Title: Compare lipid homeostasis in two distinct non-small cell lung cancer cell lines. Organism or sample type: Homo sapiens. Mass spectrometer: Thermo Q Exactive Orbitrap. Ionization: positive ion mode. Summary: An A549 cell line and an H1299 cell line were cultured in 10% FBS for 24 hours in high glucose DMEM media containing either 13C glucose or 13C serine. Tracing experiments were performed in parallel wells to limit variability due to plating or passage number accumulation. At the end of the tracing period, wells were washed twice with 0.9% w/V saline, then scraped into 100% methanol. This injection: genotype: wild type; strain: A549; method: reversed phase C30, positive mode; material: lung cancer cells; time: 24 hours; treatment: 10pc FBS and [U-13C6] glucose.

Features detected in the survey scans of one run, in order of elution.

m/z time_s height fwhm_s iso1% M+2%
512.3006 1066 7.0e5 12 49 -
823.5964 1066 6.4e5 8 63 -
506.3476 1066 5.6e5 12 - -
465.3767 1066 5.2e5 8 - -
546.2851 1066 4.6e5 8 - -
727.6269 1066 4.5e5 7 - -
825.6078 1066 4.2e5 8 - -
416.3731 1066 4.0e5 16 - -
575.3202 1066 2.8e5 7 - -
860.6171 1067 1.3e6 6 71 78
745.6595 1067 1.2e6 12 - -
744.5451 1067 1.1e6 9 - -
698.5117 1067 9.5e5 13 - -
737.6102 1067 8.0e5 7 - -
967.8795 1067 6.0e5 8 42 -
961.8897 1067 4.8e5 6 - -
803.6490 1067 4.2e5 7 - -
645.6305 1067 3.9e5 12 - -
432.2739 1067 3.2e5 6 - -
478.3161 1067 2.5e5 11 - -
696.5641 1068 5.4e5 12 - -
369.3834 1068 4.4e5 30 - -
815.5532 1069 1.2e6 12 - -
800.6378 1069 1.1e6 12 79 39
698.5691 1069 9.3e5 6 - -
770.5097 1069 7.4e5 6 42 -
700.5786 1069 6.3e5 12 - -
603.5343 1069 3.6e5 14 - -
765.5389 1070 1.4e6 7 - -
638.6069 1070 7.2e5 5 62 -
495.2383 1070 5.6e5 10 - -
789.5456 1070 5.4e5 5 - -
686.4375 1071 1.3e6 9 - -
764.5351 1071 7.9e5 12 - -
387.1350 1071 7.0e5 8 - -
1384.9732 1071 6.0e5 7 129 -
794.5599 1071 4.9e5 21 - -
899.5318 1071 3.3e5 9 - -
495.2659 1072 1.3e6 6 29 -
311.1040 1072 4.6e5 7 - -
270.8804 1072 3.2e5 7 - -
228.0931 1072 3.1e5 6 - -
759.5242 1073 1.3e6 8 42 -
742.4953 1073 1.1e6 7 56 -
1347.8831 1073 9.7e5 5 90 55
701.4103 1073 9.3e5 7 - -
551.3068 1073 8.8e5 7 - -
756.5138 1073 4.4e5 10 - -
552.3028 1073 3.9e5 5 - -
229.1011 1073 3.4e5 7 - -
551.3296 1074 8.6e5 8 57 -
779.5575 1074 6.6e5 6 - -
791.5531 1074 6.5e5 16 - -
970.8633 1074 4.9e5 6 - -
687.4410 1074 3.9e5 7 - -
819.6126 1075 6.5e5 8 - -
778.5767 1076 4.2e5 7 - -
821.6207 1076 5.5e5 5 - -
781.6176 1076 5.2e5 3 - -
969.8603 1076 3.5e5 6 - -
786.6309 1076 3.4e5 8 - -
818.5662 1076 2.4e5 6 - -
788.5444 1077 1.2e6 32 54 -
1026.9172 1077 9.1e5 9 - -
825.6109 1077 4.4e5 13 66 -
781.5871 1077 3.5e5 4 - -
780.5832 1077 3.0e5 6 - -
632.5604 1078 7.6e5 6 - -
711.5651 1078 4.9e5 4 - -
653.5510 1078 4.2e5 6 - -
734.6662 1078 4.1e5 13 - -
715.6906 1078 3.4e5 13 - -
639.6307 1078 3.3e5 18 - -
386.3413 1078 2.9e5 14 - -
642.5950 1078 2.8e5 6 - -
371.0541 1078 2.5e5 9 - -
799.5954 1079 1.3e6 8 61 -
396.4197 1079 8.3e5 8 27 -
625.5884 1079 5.2e5 13 40 -
634.5673 1079 4.2e5 7 - -
656.5599 1079 4.0e5 6 - -
909.6163 1079 2.2e5 4 - -
749.6863 1080 1.3e6 17 17 -
448.2904 1080 1.3e6 19 - -
792.5540 1080 1.1e6 7 50 -
795.5643 1080 9.9e5 8 - -
879.6535 1080 8.2e5 8 58 -
763.6739 1080 8.0e5 14 - -
778.6057 1080 7.9e5 15 - -
822.6009 1080 7.7e5 11 - -
629.5497 1080 7.6e5 9 54 -
718.6716 1080 7.0e5 14 - -
711.7165 1080 6.5e5 15 - -
895.6473 1080 6.3e5 13 69 -
209.2011 1080 5.4e5 25 - -
727.7116 1080 4.6e5 13 - -
779.5797 1080 4.5e5 7 - -
698.5768 1080 3.8e5 12 - -
631.5572 1080 3.6e5 6 - -
772.6930 1080 2.8e5 6 - -
